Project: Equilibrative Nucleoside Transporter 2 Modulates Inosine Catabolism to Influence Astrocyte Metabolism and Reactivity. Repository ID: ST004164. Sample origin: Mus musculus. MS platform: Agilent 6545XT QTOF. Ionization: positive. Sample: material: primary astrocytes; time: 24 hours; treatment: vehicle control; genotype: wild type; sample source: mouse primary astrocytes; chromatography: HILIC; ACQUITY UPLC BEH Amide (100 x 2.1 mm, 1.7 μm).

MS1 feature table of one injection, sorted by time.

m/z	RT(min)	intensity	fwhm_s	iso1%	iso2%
85.065	0.10	2.7e2	4	-	-
75.091	0.13	4.0e2	7	-	-
124.076	0.14	3.9e2	3	-	-
107.086	0.15	2.7e2	3	-	-
290.882	0.19	4.3e2	39	-	-
85.065	0.22	2.9e2	6	-	-
139.051	0.25	2.5e2	2	-	-
393.285	0.26	3.0e2	5	-	-
198.196	0.27	3.0e2	7	-	-
118.122	0.28	3.2e2	3	-	-
109.100	0.29	3.5e2	3	-	-
112.095	0.31	3.7e2	10	-	-
74.096	0.34	3.6e2	10	-	-
109.064	0.36	3.2e2	15	-	-
127.074	0.36	3.0e2	3	-	-
110.096	0.37	3.2e2	15	-	-
485.429	0.37	2.5e2	3	-	-
122.096	0.40	3.3e2	6	-	-
118.122	0.41	2.8e2	5	-	-
198.196	0.42	3.7e2	6	-	-
195.121	0.42	2.8e2	6	-	-
195.138	0.42	2.7e2	4	-	-
156.138	0.43	2.6e2	4	-	-
97.065	0.45	8.4e2	26	-	-
124.076	0.45	3.8e2	3	-	-
137.097	0.47	3.7e2	5	-	-
139.094	0.49	2.7e2	4	-	-
153.138	0.50	3.1e2	6	-	-
399.346	0.50	2.8e2	5	-	-
91.054	0.51	4.5e2	38	-	-
125.025	0.51	4.0e2	26	-	-
153.091	0.51	3.0e2	4	-	-
123.054	0.52	3.7e2	16	-	-
74.096	0.53	3.7e2	4	-	-
93.070	0.54	4.8e2	36	-	-
143.117	0.56	3.4e2	7	-	-
153.138	0.56	3.2e2	7	-	-
195.122	0.60	2.6e2	4	-	-
126.021	0.61	4.3e2	16	-	-
122.096	0.61	3.0e2	8	-	-
110.096	0.62	4.0e2	13	-	-
85.910	0.62	3.9e2	41	-	-
112.095	0.62	3.6e2	19	-	-
198.196	0.64	3.0e2	16	-	-
183.102	0.64	2.9e2	11	-	-
119.087	0.65	3.6e2	9	-	-
111.044	0.65	2.6e2	5	-	-
157.975	0.66	4.6e2	15	-	-
425.361	0.66	3.0e2	6	-	-
485.430	0.66	2.5e2	2	-	-
125.025	0.68	4.8e2	10	-	-
118.122	0.68	3.4e2	5	-	-
391.283	0.70	3.4e2	3	-	-
125.071	0.70	3.4e2	3	-	-
143.117	0.70	2.7e2	3	-	-
195.137	0.70	2.4e2	7	-	-
153.138	0.72	3.5e2	8	-	-
241.002	0.74	4.1e2	43	-	-
126.021	0.74	3.1e2	5	-	-
425.361	0.76	2.6e2	3	-	-
181.123	0.77	2.8e2	6	-	-
139.094	0.77	3.1e2	17	-	-
247.002	0.78	3.2e2	7	-	-
74.096	0.81	4.0e2	14	-	-
727.381	0.82	9.0e2	2	-	-
752.403	0.82	8.5e2	2	-	-
702.210	0.82	4.6e2	2	-	-
447.343	0.82	3.5e2	5	-	-
79.054	0.82	3.4e2	3	-	-
686.355	0.82	1.3e3	2	-	-
313.273	0.82	1.2e3	2	-	-
207.031	0.82	1.2e3	3	-	-
485.288	0.82	1.2e3	2	-	-
281.049	0.82	1.2e3	3	-	-
97.065	0.82	1.1e3	3	-	-
628.191	0.82	1.1e3	3	42	38
149.045	0.82	1.1e3	2	-	-
480.156	0.82	9.9e2	3	-	-
445.118	0.82	9.3e2	3	-	-
389.110	0.82	8.2e2	3	-	-
646.371	0.82	8.0e2	2	-	-
355.070	0.82	7.1e2	2	-	-
109.101	0.82	4.6e2	30	-	-
399.346	0.82	3.6e2	13	-	-
167.055	0.83	1.1e3	3	-	-
292.201	0.83	9.3e2	2	-	-
355.283	0.83	5.8e2	2	-	-
397.200	0.83	5.7e2	2	-	-
91.054	0.84	9.5e2	4	-	-
392.252	0.84	6.7e2	2	-	-
107.086	0.84	6.3e2	4	-	-
719.927	0.85	1.1e3	7	-	-
604.943	0.85	8.9e2	7	-	-
840.904	0.85	7.7e2	7	-	-
489.958	0.85	7.3e2	9	-	-
1072.871	0.85	5.2e2	8	-	-
295.117	0.85	4.7e2	2	-	-
142.122	0.85	4.3e2	7	-	-
485.963	0.86	1.2e3	8	-	-
955.889	0.86	6.7e2	8	-	-
